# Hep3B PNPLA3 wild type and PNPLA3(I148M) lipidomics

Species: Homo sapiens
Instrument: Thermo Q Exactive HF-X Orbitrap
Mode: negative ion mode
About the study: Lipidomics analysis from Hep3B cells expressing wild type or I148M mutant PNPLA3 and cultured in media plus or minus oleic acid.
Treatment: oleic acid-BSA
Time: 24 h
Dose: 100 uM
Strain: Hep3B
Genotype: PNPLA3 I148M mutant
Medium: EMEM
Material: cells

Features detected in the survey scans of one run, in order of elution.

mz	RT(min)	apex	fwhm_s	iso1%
308.9158	20.06	5.3e4	8	-
624.8678	20.06	4.2e4	4	-
273.9804	20.06	4.2e4	10	-
368.8893	20.06	4.0e4	8	-
488.8932	20.06	3.9e4	9	-
462.8802	20.06	3.7e4	6	-
504.9362	20.07	1.7e5	6	-
536.8840	20.07	1.2e5	10	-
588.8977	20.07	1.1e5	5	-
442.8937	20.07	8.8e4	10	-
736.5847	20.07	5.9e4	7	-
510.8815	20.07	5.6e4	4	-
280.8981	20.07	5.5e4	7	-
556.8807	20.07	4.6e4	5	-
582.5311	20.07	4.4e4	31	-
715.6132	20.07	4.4e4	5	-
374.9067	20.09	9.5e4	7	-
386.9394	20.09	4.9e4	34	-
396.9676	20.09	4.1e4	9	-
607.6035	20.10	1.4e5	116	-
426.4034	20.10	5.4e4	42	-
668.6266	20.10	4.6e4	51	-
249.0287	20.12	2.0e5	11	-
348.9538	20.12	1.3e5	33	-
248.9405	20.12	9.9e4	16	-
298.9571	20.12	5.7e4	34	-
941.7367	20.12	4.8e4	5	88
210.9985	20.12	3.8e4	30	-
250.1162	20.12	3.7e4	6	-
248.8884	20.13	2.1e5	14	-
249.0358	20.13	1.5e5	11	-
248.9269	20.13	7.6e4	19	-
248.9884	20.13	7.2e4	8	-
440.4189	20.13	6.1e4	18	-
231.9851	20.13	5.3e4	36	-
266.9321	20.15	5.9e4	20	-
429.1504	20.15	5.5e4	32	-
1445.0296	20.15	3.7e4	9	-
977.7815	20.16	2.4e5	7	69
250.1086	20.16	1.2e5	8	-
247.8196	20.16	1.1e5	8	-
1470.0414	20.16	5.4e4	7	91
925.7500	20.18	1.7e5	6	75
227.9666	20.18	4.5e4	37	-
362.9410	20.19	1.3e5	48	-
211.0971	20.19	6.3e4	34	-
288.9363	20.19	5.2e4	24	-
210.9686	20.19	4.2e4	23	-
226.9656	20.22	2.5e5	53	-
404.9289	20.22	1.0e5	22	25
299.0261	20.22	4.7e4	14	-
257.0518	20.22	4.7e4	13	-
228.9633	20.22	3.9e4	63	-
336.9414	20.24	1.2e5	19	18
225.0072	20.24	1.0e5	10	-
215.0045	20.24	8.2e4	8	-
849.7191	20.25	9.7e4	4	52
891.7212	20.25	6.6e4	8	65
1003.7967	20.27	1.8e5	5	68
207.0883	20.27	6.7e4	86	-
217.0001	20.27	4.6e4	9	-
285.9087	20.28	5.5e4	24	-
978.7847	20.30	1.6e5	5	36
917.7367	20.30	3.7e4	5	70
294.9821	20.31	3.8e4	5	-
248.9795	20.33	9.6e4	5	-
265.9376	20.34	4.5e4	10	-
311.9339	20.34	3.7e4	6	-
378.9182	20.36	3.2e5	22	-
1484.0530	20.36	6.6e4	12	121
407.1686	20.36	6.1e4	22	-
298.9572	20.36	5.2e4	20	-
328.9034	20.36	4.9e4	14	-
308.9158	20.36	4.8e4	19	-
297.0587	20.36	4.7e4	6	-
1012.8741	20.36	4.0e4	22	-
243.9466	20.36	4.0e4	43	-
371.0445	20.36	3.8e4	22	-
541.4637	20.36	3.6e4	5	-
239.9027	20.36	3.6e4	24	-
583.5303	20.37	1.9e5	22	46
238.9315	20.37	1.3e5	20	-
639.5929	20.37	9.9e4	22	-
1459.0423	20.37	9.2e4	10	-
612.5635	20.37	7.2e4	22	-
317.9511	20.37	6.7e4	45	-
464.9547	20.37	4.9e4	16	-
622.6224	20.39	7.7e4	77	-
735.5812	20.39	7.4e4	20	-
374.9065	20.39	6.6e4	8	-
396.9675	20.39	5.7e4	8	-
230.9313	20.39	5.5e4	23	-
597.5460	20.39	4.2e4	22	-
462.8798	20.39	4.0e4	5	-
956.8654	20.39	4.0e4	5	-
241.9959	20.39	4.0e4	20	-
793.6294	20.39	3.6e4	7	-
204.9699	20.40	1.9e5	20	-
953.7811	20.40	1.8e5	6	69
332.9218	20.40	1.4e5	21	-
348.9539	20.40	1.1e5	20	-
513.4511	20.40	9.1e4	21	35
214.4907	20.40	8.3e4	20	-
677.6815	20.40	7.6e4	25	-
266.9322	20.40	7.2e4	22	-
296.8927	20.40	4.5e4	7	-
247.8121	20.40	4.4e4	13	-
300.9019	20.40	4.3e4	17	-
471.4038	20.40	4.3e4	24	-
367.9606	20.40	4.2e4	18	-
280.9665	20.40	4.1e4	19	-
522.9151	20.40	4.0e4	6	-
206.9421	20.40	3.9e4	22	-
249.0335	20.42	2.4e5	11	-
248.9749	20.42	2.1e5	19	-
274.9764	20.42	1.5e5	19	-
528.4698	20.42	1.4e5	22	-
306.9189	20.42	1.3e5	21	-
400.9090	20.42	1.2e5	20	-
813.5974	20.42	8.8e4	19	-
359.0706	20.42	8.8e4	22	-
514.8928	20.42	7.5e4	14	-
656.8850	20.42	7.0e4	6	-
470.9719	20.42	6.7e4	18	-
468.8963	20.42	6.7e4	20	-
695.6548	20.42	6.7e4	12	-
541.4829	20.42	6.4e4	22	-
436.9490	20.42	6.4e4	18	-
330.9934	20.42	5.7e4	22	-
202.9391	20.42	5.5e4	9	-
333.9379	20.42	5.0e4	19	-
640.5950	20.42	5.0e4	19	-
472.9160	20.42	5.0e4	11	-
435.8937	20.42	4.6e4	20	-
239.1288	20.42	3.7e4	29	-
431.0294	20.42	3.6e4	10	-
446.9056	20.43	1.7e5	19	-
611.5619	20.43	1.4e5	22	-
538.9594	20.43	5.0e4	20	-
394.8916	20.43	4.3e4	18	-
248.8839	20.45	1.5e5	5	-
635.6347	20.45	1.2e5	26	-
915.7665	20.46	1.0e5	4	-
1003.7968	20.46	8.5e4	5	88
664.6694	20.46	4.9e4	26	-
367.9065	20.48	1.1e5	24	-
386.9396	20.48	5.1e4	21	-
398.3721	20.48	3.6e4	14	-
979.7962	20.49	2.0e5	5	70
977.7822	20.49	9.3e4	5	51
248.9844	20.49	8.1e4	12	-
249.2046	20.49	4.1e4	7	-
723.6863	20.49	3.6e4	24	-
250.1083	20.51	1.1e5	17	-
247.8197	20.51	1.1e5	8	-
556.5014	20.51	1.1e5	22	-
683.6559	20.51	3.9e4	16	-
372.9015	20.51	3.8e4	21	-
248.8896	20.52	2.4e5	12	-
267.0099	20.52	1.7e5	23	-
248.9797	20.52	1.2e5	17	-
430.0689	20.52	9.4e4	20	-
265.9504	20.52	4.9e4	14	-
311.9341	20.52	4.0e4	7	-
216.9805	20.52	3.9e4	21	-
499.4354	20.54	2.5e5	22	43
504.9363	20.54	1.7e5	5	-
621.6190	20.54	1.5e5	90	-
521.9130	20.54	1.3e5	9	-
536.8840	20.54	1.0e5	10	-
224.8798	20.54	7.6e4	68	-
371.9009	20.54	6.6e4	21	-
357.0111	20.54	6.1e4	22	-
387.1023	20.54	4.6e4	22	-
610.5614	20.54	4.3e4	21	-
328.9802	20.54	4.0e4	22	-
678.6849	20.54	3.7e4	26	-
486.4226	20.54	3.6e4	16	-
1007.8974	20.54	3.5e4	18	-
555.4984	20.55	2.6e5	22	-
234.9292	20.55	7.4e4	22	-
713.6199	20.55	5.5e4	21	-
797.6023	20.55	4.0e4	12	-
691.6969	20.57	6.9e4	25	-
710.6494	20.58	6.5e4	20	-
297.2433	20.58	3.9e4	58	-
249.0325	20.60	2.3e5	4	-
569.5141	20.60	5.8e4	22	-
271.1916	20.60	3.7e4	6	-
202.9284	20.61	2.4e5	22	-
979.7971	20.61	1.8e5	6	69
334.9971	20.61	1.6e5	21	-
402.9844	20.61	1.4e5	20	-
248.8917	20.61	1.4e5	4	-
248.9689	20.61	1.2e5	12	-
731.6227	20.61	9.5e4	21	-
248.9318	20.61	7.7e4	12	-
430.9285	20.61	6.0e4	20	-
702.5871	20.61	5.3e4	22	-
439.8881	20.61	4.3e4	20	-
814.6006	20.61	4.2e4	21	-
248.7132	20.61	3.7e4	5	-
956.8654	20.61	3.6e4	5	73
958.8807	20.63	7.4e4	5	-
303.9135	20.63	5.3e4	25	-
588.8977	20.63	4.6e4	4	-
1031.8283	20.67	5.3e4	6	73
268.9542	20.67	4.3e4	21	-
217.0001	20.67	4.3e4	8	-
919.7535	20.69	6.8e4	8	75
1814.5632	20.69	5.4e4	5	139
927.7671	20.72	3.7e4	5	52
225.0072	20.75	1.1e5	10	-
215.0045	20.75	7.4e4	11	-
257.0518	20.75	4.4e4	13	-
893.7374	20.75	3.8e4	5	-
955.7963	20.76	3.2e5	5	66
877.7505	20.76	3.1e5	5	58
249.9778	20.76	2.8e5	409	-
242.1760	20.76	5.7e4	54	-
251.0920	20.78	4.2e4	6	-
304.9140	20.79	5.7e4	17	-
429.1505	20.79	5.2e4	13	-
214.4867	20.81	7.3e4	14	-
210.9986	20.81	3.8e4	17	-
204.9699	20.82	1.8e5	21	-
267.0099	20.82	1.8e5	39	-
556.5014	20.82	1.3e5	21	-
348.9539	20.82	1.1e5	21	-
247.8197	20.82	8.9e4	13	-
981.8124	20.82	5.5e4	13	72
334.9972	20.84	1.7e5	21	-
371.9009	20.84	5.8e4	17	-
265.9505	20.84	5.3e4	18	-
581.1378	20.84	4.1e4	10	-
326.1874	20.84	3.8e4	7	-
378.9183	20.85	2.9e5	21	-
374.9064	20.85	1.3e5	17	-
569.5144	20.85	6.7e4	20	-
272.0192	20.85	5.6e4	19	-
248.9687	20.87	1.2e5	4	26
357.0112	20.87	5.9e4	17	-
664.6697	20.87	5.2e4	24	-
248.9795	20.88	8.6e4	7	-
1456.0229	20.88	4.7e4	10	-
206.9420	20.88	4.5e4	22	-
1007.8285	20.90	1.6e5	5	83
266.9322	20.90	5.3e4	16	-
249.0369	20.91	1.3e5	9	-
295.2275	20.91	3.8e4	33	-
248.9404	20.93	1.2e5	16	-
248.9845	20.93	9.1e4	10	-
248.7133	20.93	4.8e4	12	-
387.1021	20.93	4.1e4	15	-
249.0332	20.94	2.4e5	15	-
248.9481	20.94	2.2e5	16	-
286.0267	20.94	1.7e5	21	-
649.6504	20.94	1.2e5	49	60
485.4196	20.94	9.3e4	21	42
248.9927	20.94	7.5e4	19	-
234.9292	20.94	6.7e4	21	-
407.1686	20.94	6.3e4	20	-
435.8937	20.94	5.5e4	19	-
917.7822	20.94	5.3e4	4	-
386.9394	20.94	5.3e4	20	-
298.9572	20.94	4.5e4	21	-
280.9664	20.94	3.6e4	17	-
557.5025	20.94	3.6e4	17	-
612.5641	20.96	8.1e4	21	-
230.9312	20.96	5.7e4	20	-
240.9283	20.96	5.4e4	11	-
668.6264	20.96	3.8e4	21	-
470.9719	20.97	1.1e5	11	-
214.4913	20.97	8.0e4	23	-
248.9362	20.97	7.6e4	6	-
317.9511	20.97	7.6e4	23	-
308.9160	20.97	5.7e4	19	-
396.9675	20.97	4.8e4	14	-
392.9559	20.97	4.6e4	10	-
300.9020	20.97	4.1e4	19	-
625.5769	20.97	4.0e4	13	-
273.0339	20.97	3.6e4	12	-
521.9130	20.99	2.2e5	12	-
536.8839	20.99	1.8e5	18	-
400.9090	20.99	1.5e5	19	-
332.9218	20.99	1.4e5	20	-
514.8929	20.99	9.8e4	18	-
296.8928	20.99	7.5e4	17	-
453.9259	20.99	4.0e4	20	-
394.8919	20.99	3.8e4	17	-
439.8882	20.99	3.7e4	21	-
498.9163	20.99	3.6e4	16	-
238.9315	21.00	1.7e5	21	-
402.9844	21.00	1.6e5	19	16
446.9055	21.00	1.6e5	19	-
248.8837	21.00	1.3e5	10	-
468.8963	21.00	1.2e5	17	-
667.6241	21.00	7.3e4	21	-
273.9802	21.00	4.9e4	18	-
280.8983	21.00	4.3e4	19	-
306.9189	21.02	1.7e5	19	-
436.9491	21.02	9.4e4	17	-
376.9035	21.02	6.4e4	13	-
401.9251	21.02	6.2e4	10	-
572.9242	21.02	5.7e4	6	-
582.8805	21.02	5.4e4	9	-
436.8767	21.02	4.6e4	10	-
757.6468	21.02	4.5e4	14	-
504.9362	21.03	3.3e5	8	11
499.4354	21.03	2.5e5	21	42
274.9765	21.03	2.0e5	12	-
248.8908	21.03	1.7e5	16	-
735.5812	21.03	1.6e5	10	49
588.8974	21.03	1.4e5	10	-
538.9593	21.03	1.1e5	10	-
639.5931	21.03	1.1e5	21	43
713.6198	21.03	8.1e4	15	55
636.6382	21.03	6.1e4	22	-
352.9878	21.03	5.9e4	6	-
473.2824	21.03	5.5e4	20	-
958.8804	21.03	4.2e4	4	-
443.0617	21.03	3.7e4	4	-
566.9024	21.03	3.7e4	9	-
656.8850	21.05	1.9e5	7	-
813.5975	21.05	1.8e5	6	49
797.6028	21.05	7.6e4	9	-
793.6294	21.05	6.8e4	5	52
762.6020	21.05	6.4e4	8	52
522.9141	21.05	6.3e4	12	-
410.9514	21.05	5.8e4	8	-
367.9606	21.05	5.7e4	10	-
578.8689	21.05	5.4e4	4	-
859.5877	21.05	5.2e4	6	71
674.9344	21.05	4.6e4	5	-
719.5862	21.05	4.5e4	10	47
241.9960	21.05	4.3e4	21	-
650.8677	21.05	4.2e4	5	-
364.8785	21.05	4.2e4	6	-
546.9260	21.05	4.0e4	8	-
611.5618	21.06	1.5e5	21	-
442.8938	21.06	1.0e5	10	-
510.8810	21.06	7.8e4	8	-
541.4831	21.06	7.8e4	20	36
702.5875	21.06	6.7e4	22	-
798.6060	21.06	6.3e4	5	-
606.9474	21.06	5.4e4	8	-
610.5619	21.06	4.7e4	21	-
556.8802	21.06	4.6e4	9	-
624.8683	21.06	4.4e4	5	-
582.5308	21.06	4.2e4	20	-
330.0358	21.06	3.7e4	20	-
249.0363	21.08	1.1e5	5	-
430.0690	21.08	7.8e4	21	-
333.9379	21.08	6.4e4	17	-
430.9281	21.08	5.8e4	19	-
368.8895	21.08	4.0e4	17	-
248.8878	21.09	2.2e5	5	-
249.0279	21.09	1.1e5	4	-
250.1085	21.09	1.1e5	4	-
247.8196	21.09	9.9e4	5	-
663.6661	21.09	9.8e4	60	-
457.3881	21.09	6.3e4	27	24
371.0447	21.09	3.8e4	22	-
429.1505	21.11	5.9e4	12	-
981.8126	21.12	8.2e4	4	53
932.8636	21.12	4.3e4	4	56
947.7842	21.14	7.2e4	5	87
299.0262	21.14	4.7e4	11	-
225.0072	21.15	9.9e4	10	-
215.0046	21.15	5.4e4	11	-
336.9415	21.17	9.3e4	12	-
257.0518	21.18	3.9e4	8	-
404.9291	21.20	8.6e4	13	23
983.8283	21.20	6.0e4	8	75
921.7692	21.20	5.0e4	5	74
261.0101	21.20	3.6e4	10	-
905.7816	21.21	3.3e5	5	59
225.8969	21.23	4.1e4	14	-
248.9751	21.26	1.2e5	7	-
247.8195	21.26	8.9e4	4	-
250.1086	21.26	8.6e4	5	-
214.4881	21.26	6.0e4	21	-
372.9015	21.26	4.4e4	3	-
378.9183	21.27	2.8e5	13	-
506.9817	21.27	3.7e4	22	-
216.8792	21.29	1.0e5	38	-
224.8798	21.29	9.4e4	13	-
202.9391	21.29	6.2e4	32	-
368.8894	21.29	4.3e4	10	-
446.9056	21.30	1.7e5	11	-
514.8929	21.30	1.1e5	18	-
248.9885	21.30	5.0e4	10	-
430.9282	21.30	4.5e4	12	-
300.9020	21.30	3.8e4	11	-
248.9362	21.33	5.4e4	9	-
624.8684	21.33	4.9e4	13	-
274.0878	21.33	3.9e4	12	-
442.8939	21.34	1.1e5	16	-
229.9054	21.34	5.6e4	44	-
241.9959	21.34	5.4e4	20	-
